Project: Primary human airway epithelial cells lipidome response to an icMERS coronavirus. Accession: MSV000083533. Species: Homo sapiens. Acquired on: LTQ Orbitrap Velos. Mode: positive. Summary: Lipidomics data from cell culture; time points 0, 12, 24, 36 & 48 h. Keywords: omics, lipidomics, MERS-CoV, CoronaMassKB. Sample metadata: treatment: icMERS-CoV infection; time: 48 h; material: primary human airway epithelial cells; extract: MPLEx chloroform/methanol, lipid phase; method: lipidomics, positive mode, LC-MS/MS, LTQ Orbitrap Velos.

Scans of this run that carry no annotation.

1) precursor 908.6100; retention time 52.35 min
Mass = 891.7462 890.7544 878.6234 873.9619 872.0688 849.6129 830.8894 746.6533 723.5529 722.3885 666.5884 649.7006 648.6504 604.6719 603.6149 601.5871 584.6638 431.2209 357.1613 341.0772 319.3371 283.0513
I(rel) = 31.1 40.4 7.1 15.0 7.6 12.3 8.1 10.5 7.5 9.5 7.9 43.4 14.0 13.6 100.0 6.7 12.8 6.9 13.1 7.1 6.0 7.9

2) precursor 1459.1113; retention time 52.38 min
Mass = 939.7844 939.1394 770.7740 756.6587 703.6862
I(rel) = 100.0 9.0 8.8 84.7 62.2

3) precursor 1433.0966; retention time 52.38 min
Mass = 914.6875 913.6672 745.7418 744.6528 731.6317 730.6454 717.6802 704.6764 703.6801
I(rel) = 82.3 100.0 6.9 8.7 59.9 86.2 4.1 43.3 60.5

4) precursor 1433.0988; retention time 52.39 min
Mass = 913.6482 744.6641 730.5983 703.6304
I(rel) = 100.0 9.1 75.4 54.6

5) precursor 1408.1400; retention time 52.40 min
Mass = 888.7267 887.7581 886.7778 718.7189 705.6699 704.6885 703.7164
I(rel) = 42.6 72.9 41.4 4.7 44.5 100.0 69.3

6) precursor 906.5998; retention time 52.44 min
Mass = 889.7780 888.8889 871.9259 855.5582 845.5308 831.7587 792.9718 776.7242 739.0411 646.7153 607.5057 596.3881 594.0927 582.8051 548.5715 491.4812 429.0189 364.7547 357.0587 287.0675 255.2061 224.0425
I(rel) = 27.3 90.0 55.3 44.9 28.0 22.4 30.9 59.8 32.2 49.3 28.1 33.8 33.8 39.8 26.7 24.1 62.9 25.2 100.0 47.1 23.1 27.3

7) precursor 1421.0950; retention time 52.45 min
Mass = 901.7095 732.6539 718.6585 718.0225 703.7018
I(rel) = 100.0 8.9 69.5 6.9 54.1

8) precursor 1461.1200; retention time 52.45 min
Mass = 941.6907 940.7246 939.6786 771.6381 770.6565 758.6381 757.6506 756.6349 731.6842 730.5948 705.6628 704.6582 703.6503
I(rel) = 45.2 100.0 52.6 8.9 7.2 29.6 73.9 61.1 12.6 19.2 16.1 51.2 43.5

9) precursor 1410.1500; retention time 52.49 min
Mass = 186.0765 185.0758 184.0722 124.9991
I(rel) = 11.1 20.0 100.0 5.3

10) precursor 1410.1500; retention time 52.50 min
Mass = 890.7767 889.7590 888.7786 887.8094 886.8953 719.8023 707.6580 706.6819 705.6826 704.6836 703.6692
I(rel) = 28.1 71.7 74.2 38.4 12.4 4.4 27.1 68.6 100.0 88.5 21.2

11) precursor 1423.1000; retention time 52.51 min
Mass = 903.7483 902.7343 901.7404 734.7396 733.6915 732.7898 720.6578 719.6584 718.6688 705.7576 704.7222 703.7222
I(rel) = 68.6 100.0 57.8 4.9 9.2 4.9 40.6 85.7 52.9 31.3 61.2 39.6

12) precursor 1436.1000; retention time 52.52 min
Mass = 916.7590 915.7512 914.7571 913.7714 746.6635 745.6730 744.6600 733.6721 732.6418 731.6660 730.6594 719.7344 718.6796 706.6561 705.6998 704.6872 703.6929
I(rel) = 44.7 100.0 74.1 26.3 6.3 6.4 4.6 25.4 68.7 70.3 31.8 6.4 27.1 15.6 42.7 52.5 34.4
